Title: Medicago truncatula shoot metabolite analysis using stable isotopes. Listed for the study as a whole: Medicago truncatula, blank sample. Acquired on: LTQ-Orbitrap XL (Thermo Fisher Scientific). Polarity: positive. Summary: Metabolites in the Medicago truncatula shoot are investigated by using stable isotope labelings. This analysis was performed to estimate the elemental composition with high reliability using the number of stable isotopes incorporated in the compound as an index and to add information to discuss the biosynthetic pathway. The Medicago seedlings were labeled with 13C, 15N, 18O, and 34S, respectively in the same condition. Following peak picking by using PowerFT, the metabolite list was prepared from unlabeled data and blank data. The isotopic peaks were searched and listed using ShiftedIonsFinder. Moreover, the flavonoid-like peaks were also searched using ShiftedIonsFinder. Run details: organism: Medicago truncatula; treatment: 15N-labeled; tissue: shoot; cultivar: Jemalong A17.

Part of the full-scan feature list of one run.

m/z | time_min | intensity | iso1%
158.964 | 5.36 | 1.4e5 | -
462.862 | 5.36 | 1.3e5 | -
187.053 | 5.36 | 1.2e5 | -
305.060 | 5.36 | 1.1e5 | -
114.103 | 5.39 | 7.0e5 | -
326.887 | 5.39 | 4.7e5 | -
174.938 | 5.39 | 4.5e5 | -
478.836 | 5.39 | 3.8e5 | 8
646.759 | 5.39 | 3.6e5 | -
394.875 | 5.39 | 3.2e5 | -
117.094 | 5.39 | 2.7e5 | -
630.785 | 5.39 | 2.1e5 | -
321.034 | 5.39 | 2.0e5 | -
714.747 | 5.39 | 1.6e5 | -
546.824 | 5.39 | 1.6e5 | -
157.099 | 5.39 | 1.5e5 | -
866.696 | 5.39 | 1.1e5 | -
782.734 | 5.39 | 1.1e5 | -
410.849 | 5.41 | 6.5e5 | 5
173.073 | 5.41 | 4.5e5 | -
562.798 | 5.41 | 3.9e5 | -
730.721 | 5.41 | 3.5e5 | -
798.708 | 5.41 | 1.9e5 | -
882.670 | 5.41 | 1.8e5 | -
337.008 | 5.41 | 1.4e5 | -
253.047 | 5.41 | 1.2e5 | -
648.757 | 5.41 | 1.1e5 | -
172.076 | 5.44 | 2.2e5 | -
299.181 | 5.44 | 2.0e5 | -
131.125 | 5.44 | 1.6e5 | -
131.134 | 5.44 | 1.6e5 | -
131.133 | 5.44 | 1.3e5 | -
294.196 | 5.44 | 1.3e5 | -
212.843 | 5.46 | 7.3e5 | -
364.792 | 5.46 | 5.9e5 | -
448.753 | 5.46 | 5.2e5 | -
280.830 | 5.46 | 4.9e5 | -
196.869 | 5.46 | 4.3e5 | -
532.715 | 5.46 | 4.0e5 | -
296.804 | 5.46 | 3.9e5 | -
600.702 | 5.46 | 3.8e5 | -
348.818 | 5.46 | 3.8e5 | -
380.766 | 5.46 | 3.8e5 | -
432.779 | 5.46 | 3.8e5 | -
516.741 | 5.46 | 3.8e5 | -
584.728 | 5.46 | 2.9e5 | -
616.676 | 5.46 | 2.8e5 | -
684.664 | 5.46 | 2.5e5 | -
264.856 | 5.46 | 2.4e5 | -
464.727 | 5.46 | 2.1e5 | -
668.690 | 5.46 | 2.1e5 | -
500.767 | 5.46 | 2.0e5 | -
752.652 | 5.46 | 1.9e5 | -
836.613 | 5.46 | 1.8e5 | -
416.805 | 5.46 | 1.7e5 | -
214.841 | 5.46 | 1.6e5 | -
108.949 | 5.46 | 1.6e5 | -
548.689 | 5.46 | 1.6e5 | -
852.587 | 5.46 | 1.5e5 | -
450.752 | 5.46 | 1.5e5 | -
534.713 | 5.46 | 1.5e5 | -
652.716 | 5.46 | 1.4e5 | -
618.674 | 5.46 | 1.4e5 | -
686.662 | 5.46 | 1.4e5 | -
602.700 | 5.46 | 1.3e5 | -
784.600 | 5.46 | 1.3e5 | -
298.802 | 5.46 | 1.3e5 | -
920.575 | 5.46 | 1.3e5 | -
366.790 | 5.46 | 1.2e5 | -
770.624 | 5.46 | 1.2e5 | -
332.844 | 5.46 | 1.2e5 | -
854.585 | 5.46 | 1.2e5 | -
282.828 | 5.46 | 1.2e5 | -
904.600 | 5.46 | 1.2e5 | -
434.778 | 5.46 | 1.1e5 | -
295.193 | 5.48 | 6.5e5 | 13
768.626 | 5.48 | 1.8e5 | -
700.638 | 5.48 | 1.4e5 | -
936.549 | 5.48 | 1.1e5 | -
496.809 | 5.51 | 2.2e5 | -
298.184 | 5.51 | 1.4e5 | -
662.734 | 5.53 | 6.9e5 | 9
578.772 | 5.53 | 6.6e5 | 9
814.683 | 5.53 | 3.4e5 | 13
982.606 | 5.53 | 2.6e5 | 26
966.632 | 5.53 | 1.3e5 | -
788.676 | 5.53 | 1.2e5 | -
1050.594 | 5.53 | 1.1e5 | -
746.695 | 5.56 | 5.7e5 | 12
830.657 | 5.56 | 5.6e5 | 22
998.580 | 5.56 | 3.7e5 | 29
898.644 | 5.56 | 2.8e5 | 22
429.241 | 5.56 | 2.6e5 | -
1066.568 | 5.56 | 2.0e5 | 26
889.610 | 5.56 | 1.6e5 | 62
839.643 | 5.56 | 1.5e5 | 53
797.662 | 5.56 | 1.2e5 | 70
1150.529 | 5.56 | 1.2e5 | -
732.719 | 5.56 | 1.2e5 | -
712.702 | 5.56 | 1.2e5 | -
796.663 | 5.56 | 1.2e5 | -
687.694 | 5.56 | 1.1e5 | -
754.682 | 5.56 | 1.1e5 | -
914.618 | 5.58 | 4.7e5 | 24
1014.554 | 5.58 | 3.6e5 | 26
1082.541 | 5.58 | 2.0e5 | 30
770.656 | 5.58 | 1.6e5 | -
805.649 | 5.58 | 1.6e5 | 67
721.687 | 5.58 | 1.5e5 | 50
729.675 | 5.58 | 1.5e5 | 68
881.624 | 5.58 | 1.4e5 | 50
804.650 | 5.58 | 1.4e5 | -
854.618 | 5.58 | 1.4e5 | -
821.623 | 5.58 | 1.4e5 | -
934.588 | 5.58 | 1.4e5 | -
812.637 | 5.58 | 1.4e5 | -
728.675 | 5.58 | 1.3e5 | -
888.612 | 5.58 | 1.3e5 | -
850.626 | 5.58 | 1.2e5 | -
838.644 | 5.58 | 1.2e5 | -
897.598 | 5.58 | 1.2e5 | 80
736.662 | 5.58 | 1.2e5 | -
686.695 | 5.58 | 1.2e5 | -
856.616 | 5.58 | 1.1e5 | 43
1018.550 | 5.58 | 1.1e5 | -
930.592 | 5.61 | 5.7e5 | 22
864.603 | 5.61 | 5.2e5 | 19
946.566 | 5.61 | 4.5e5 | 29
1030.528 | 5.61 | 2.7e5 | -
1032.526 | 5.61 | 2.5e5 | -
530.755 | 5.61 | 2.3e5 | -
771.655 | 5.61 | 2.0e5 | 46
614.716 | 5.61 | 1.9e5 | -
1100.513 | 5.61 | 1.9e5 | -
1098.515 | 5.61 | 1.8e5 | -
813.636 | 5.61 | 1.8e5 | 81
939.578 | 5.61 | 1.5e5 | -
782.639 | 5.61 | 1.4e5 | -
698.677 | 5.61 | 1.4e5 | -
1114.489 | 5.61 | 1.4e5 | -
950.562 | 5.61 | 1.4e5 | -
354.976 | 5.61 | 1.4e5 | -
143.006 | 5.61 | 1.3e5 | -
446.793 | 5.61 | 1.3e5 | -
538.873 | 5.61 | 1.2e5 | -
378.805 | 5.61 | 1.2e5 | -
438.938 | 5.61 | 1.2e5 | -
1116.488 | 5.61 | 1.2e5 | -
522.899 | 5.61 | 1.2e5 | -
362.832 | 5.61 | 1.1e5 | -
164.074 | 5.63 | 7.1e5 | -
628.692 | 5.63 | 6.0e5 | -
794.617 | 5.63 | 5.6e5 | -
712.653 | 5.63 | 4.7e5 | -
202.030 | 5.63 | 4.6e5 | -
140.011 | 5.63 | 3.6e5 | -
796.615 | 5.63 | 3.6e5 | -
878.579 | 5.63 | 3.6e5 | -
294.844 | 5.63 | 3.4e5 | -
546.728 | 5.63 | 3.2e5 | -
880.577 | 5.63 | 2.6e5 | -
286.989 | 5.63 | 2.3e5 | -
962.540 | 5.63 | 2.2e5 | -
462.767 | 5.63 | 2.1e5 | -
370.950 | 5.63 | 1.9e5 | -
168.930 | 5.63 | 1.8e5 | -
635.823 | 5.63 | 1.8e5 | -
964.538 | 5.63 | 1.7e5 | -
630.690 | 5.63 | 1.6e5 | -
551.861 | 5.63 | 1.5e5 | -
714.651 | 5.63 | 1.4e5 | -
122.928 | 5.63 | 1.4e5 | -
210.882 | 5.63 | 1.3e5 | -
798.613 | 5.63 | 1.2e5 | -
454.912 | 5.63 | 1.2e5 | -
224.970 | 5.63 | 1.1e5 | -
315.950 | 5.66 | 5.6e5 | -
195.030 | 5.66 | 4.5e5 | -
318.941 | 5.66 | 4.2e5 | -
232.986 | 5.66 | 4.1e5 | -
316.947 | 5.66 | 3.5e5 | -
399.912 | 5.66 | 3.1e5 | -
402.903 | 5.66 | 2.6e5 | -
233.983 | 5.66 | 2.4e5 | -
196.027 | 5.66 | 2.3e5 | -
483.874 | 5.66 | 2.3e5 | -
176.894 | 5.66 | 2.1e5 | -
158.922 | 5.66 | 1.9e5 | -
299.976 | 5.66 | 1.5e5 | -
216.015 | 5.66 | 1.4e5 | -
219.006 | 5.66 | 1.1e5 | -
251.031 | 5.68 | 6.9e5 | -
390.952 | 5.68 | 5.8e5 | -
239.045 | 5.68 | 4.4e5 | -
257.017 | 5.68 | 3.4e5 | -
190.157 | 5.70 | 6.3e5 | -
393.169 | 5.70 | 6.3e5 | -
199.039 | 5.70 | 6.3e5 | -
201.089 | 5.70 | 5.9e5 | -
219.061 | 5.70 | 5.2e5 | -
390.178 | 5.70 | 4.6e5 | -
214.072 | 5.70 | 4.5e5 | -
339.183 | 5.70 | 3.9e5 | -
379.189 | 5.70 | 2.7e5 | -
341.177 | 5.70 | 2.6e5 | -
708.198 | 5.70 | 2.2e5 | -
355.198 | 5.70 | 2.0e5 | -
334.177 | 5.70 | 1.5e5 | -
337.022 | 5.70 | 1.2e5 | -
632.287 | 5.73 | 6.5e5 | -
349.231 | 5.73 | 6.4e5 | -
629.296 | 5.73 | 6.2e5 | -
117.068 | 5.73 | 5.1e5 | -
532.316 | 5.73 | 5.1e5 | -
493.140 | 5.73 | 5.1e5 | -
633.284 | 5.73 | 5.1e5 | -
161.097 | 5.73 | 4.9e5 | -
631.290 | 5.73 | 4.7e5 | -
133.089 | 5.73 | 4.3e5 | -
453.190 | 5.73 | 4.3e5 | -
161.083 | 5.73 | 4.3e5 | -
492.143 | 5.73 | 4.0e5 | -
628.299 | 5.73 | 3.7e5 | -
667.253 | 5.73 | 3.0e5 | -
489.152 | 5.73 | 3.0e5 | -
591.117 | 5.73 | 2.1e5 | -
116.071 | 5.73 | 2.0e5 | -
491.146 | 5.73 | 1.9e5 | -
160.100 | 5.73 | 1.7e5 | -
179.385 | 5.73 | 1.4e5 | -
177.110 | 5.73 | 1.4e5 | -
179.101 | 5.75 | 4.8e5 | -
311.052 | 5.75 | 3.2e5 | -
450.199 | 5.75 | 2.8e5 | -
200.128 | 5.75 | 2.1e5 | -
313.046 | 5.75 | 1.3e5 | -
337.168 | 5.75 | 1.2e5 | -
102.055 | 5.77 | 4.0e5 | -
188.176 | 5.77 | 1.5e5 | -
307.142 | 5.77 | 1.5e5 | -
157.037 | 5.79 | 7.2e5 | -
307.058 | 5.79 | 7.0e5 | -
171.017 | 5.79 | 4.2e5 | -
306.061 | 5.79 | 2.1e5 | -
305.064 | 5.79 | 1.4e5 | -
106.050 | 5.82 | 2.3e5 | -
717.742 | 5.82 | 1.8e5 | -
786.262 | 5.82 | 1.7e5 | -
577.134 | 5.82 | 1.4e5 | -
156.040 | 5.82 | 1.3e5 | -
670.248 | 5.84 | 6.3e5 | 46
1070.401 | 5.84 | 4.9e5 | 94
669.251 | 5.84 | 4.7e5 | 88
802.303 | 5.84 | 4.3e5 | 55
736.276 | 5.84 | 3.4e5 | 129
847.318 | 5.84 | 3.0e5 | 183
1070.732 | 5.84 | 2.9e5 | 89
758.285 | 5.84 | 2.8e5 | -
925.990 | 5.84 | 2.8e5 | -
939.345 | 5.84 | 2.7e5 | -
601.729 | 5.84 | 2.7e5 | -
971.007 | 5.84 | 2.5e5 | -
881.639 | 5.84 | 2.2e5 | -
981.034 | 5.84 | 2.2e5 | 201
735.777 | 5.84 | 2.2e5 | -
879.977 | 5.84 | 1.9e5 | 99
835.627 | 5.84 | 1.7e5 | 122
188.611 | 5.84 | 1.6e5 | -
986.837 | 5.84 | 1.6e5 | -
188.607 | 5.84 | 1.6e5 | -
1116.744 | 5.84 | 1.5e5 | -
738.273 | 5.84 | 1.5e5 | -
924.327 | 5.84 | 1.4e5 | -
969.676 | 5.84 | 1.3e5 | 167
985.340 | 5.84 | 1.3e5 | 91
441.097 | 5.84 | 1.2e5 | -
188.603 | 5.84 | 1.1e5 | -
602.726 | 5.86 | 5.4e5 | 98
534.207 | 5.86 | 5.3e5 | 56
936.351 | 5.86 | 5.2e5 | 63
803.799 | 5.86 | 5.0e5 | -
982.032 | 5.86 | 4.5e5 | 98
937.847 | 5.86 | 4.4e5 | 148
400.159 | 5.86 | 3.8e5 | -
936.685 | 5.86 | 3.6e5 | 127
668.254 | 5.86 | 3.5e5 | 63
1027.048 | 5.86 | 3.3e5 | -
116.034 | 5.86 | 3.2e5 | -
758.950 | 5.86 | 3.1e5 | 103
1026.050 | 5.86 | 2.8e5 | 102
891.669 | 5.86 | 2.8e5 | 96
200.132 | 5.86 | 2.7e5 | -
1116.079 | 5.86 | 2.6e5 | -
1071.896 | 5.86 | 2.6e5 | 130
802.635 | 5.86 | 2.5e5 | 189
1071.064 | 5.86 | 2.3e5 | 195
869.327 | 5.86 | 2.1e5 | 155
188.619 | 5.86 | 2.0e5 | -
188.615 | 5.86 | 1.9e5 | -
188.623 | 5.86 | 1.9e5 | -
188.627 | 5.86 | 1.9e5 | -
188.634 | 5.86 | 1.9e5 | -
188.631 | 5.86 | 1.8e5 | -
188.638 | 5.86 | 1.8e5 | -
1003.375 | 5.86 | 1.7e5 | 146
533.210 | 5.86 | 1.7e5 | -
577.033 | 5.86 | 1.7e5 | -
791.277 | 5.86 | 1.4e5 | -
188.646 | 5.86 | 1.4e5 | -
458.051 | 5.86 | 1.4e5 | -
1103.723 | 5.86 | 1.4e5 | -
800.528 | 5.86 | 1.3e5 | -
188.650 | 5.86 | 1.2e5 | -
135.260 | 5.86 | 1.2e5 | -
399.162 | 5.86 | 1.2e5 | -
602.228 | 5.88 | 4.4e5 | -
180.113 | 5.88 | 2.3e5 | -
918.814 | 5.88 | 2.3e5 | 97
969.343 | 5.88 | 2.2e5 | -
836.625 | 5.88 | 2.0e5 | 121
1014.023 | 5.88 | 1.7e5 | 127
1148.407 | 5.88 | 1.7e5 | -
577.233 | 5.88 | 1.6e5 | -
1059.707 | 5.88 | 1.6e5 | 107
1059.041 | 5.88 | 1.5e5 | -
188.642 | 5.88 | 1.4e5 | -
881.973 | 5.88 | 1.3e5 | 104
851.292 | 5.88 | 1.3e5 | 111
325.129 | 5.88 | 1.2e5 | -
117.044 | 5.91 | 4.0e5 | -
584.691 | 5.91 | 3.6e5 | 103
651.217 | 5.91 | 3.0e5 | 117
718.241 | 5.91 | 2.9e5 | 99
924.992 | 5.91 | 2.5e5 | 125
650.718 | 5.91 | 2.1e5 | -
584.192 | 5.91 | 1.6e5 | -
913.300 | 5.91 | 1.5e5 | -
583.694 | 5.91 | 1.4e5 | -
879.646 | 5.91 | 1.2e5 | -
784.766 | 5.91 | 1.2e5 | 144
634.178 | 5.93 | 5.9e5 | -
134.045 | 5.93 | 4.5e5 | -
635.174 | 5.93 | 4.3e5 | -
501.127 | 5.93 | 4.3e5 | -
768.225 | 5.93 | 3.5e5 | 64
165.089 | 5.93 | 3.5e5 | -
633.181 | 5.93 | 3.2e5 | -
767.228 | 5.93 | 2.9e5 | -
500.130 | 5.93 | 2.9e5 | -
766.232 | 5.93 | 1.8e5 | -
587.165 | 5.93 | 1.5e5 | -
634.677 | 5.93 | 1.5e5 | -
281.117 | 5.93 | 1.5e5 | -
700.204 | 5.93 | 1.4e5 | -
277.140 | 5.93 | 1.3e5 | -
367.080 | 5.96 | 3.1e5 | -
599.104 | 5.96 | 2.3e5 | -
499.133 | 5.96 | 2.1e5 | -
281.077 | 5.96 | 1.7e5 | -
598.107 | 5.96 | 1.5e5 | -
733.152 | 5.96 | 1.3e5 | -
121.063 | 5.98 | 4.2e5 | -
281.124 | 5.98 | 3.5e5 | -
405.127 | 5.98 | 2.3e5 | -
404.130 | 5.98 | 2.2e5 | -
132.050 | 5.98 | 1.8e5 | -
312.158 | 5.98 | 1.2e5 | -
187.027 | 6.00 | 4.3e5 | -
117.044 | 6.00 | 3.5e5 | -
297.134 | 6.00 | 3.2e5 | -
296.137 | 6.00 | 2.8e5 | -
186.030 | 6.00 | 1.6e5 | -
295.140 | 6.00 | 1.5e5 | -
309.059 | 6.03 | 1.3e5 | -
318.121 | 6.05 | 2.4e5 | -
222.029 | 6.05 | 1.8e5 | -
405.150 | 6.05 | 1.8e5 | -
289.108 | 6.05 | 1.6e5 | -
319.118 | 6.05 | 1.5e5 | -
223.026 | 6.05 | 1.4e5 | -
380.109 | 6.05 | 1.1e5 | -
120.066 | 6.08 | 6.6e5 | -
381.106 | 6.08 | 5.4e5 | 8
122.071 | 6.08 | 2.1e5 | -
251.079 | 6.08 | 2.1e5 | -
285.014 | 6.08 | 1.7e5 | -
247.058 | 6.08 | 1.7e5 | -
297.108 | 6.08 | 1.6e5 | -
188.067 | 6.08 | 1.5e5 | -
179.081 | 6.10 | 1.3e5 | -
436.343 | 6.10 | 1.3e5 | 36
351.115 | 6.10 | 1.1e5 | -
192.126 | 6.12 | 7.3e5 | -
148.061 | 6.12 | 6.2e5 | -
267.157 | 6.12 | 3.2e5 | -
266.160 | 6.12 | 2.8e5 | -
163.133 | 6.12 | 2.6e5 | -
177.087 | 6.12 | 2.5e5 | -
295.118 | 6.12 | 2.1e5 | -
291.130 | 6.12 | 1.9e5 | -
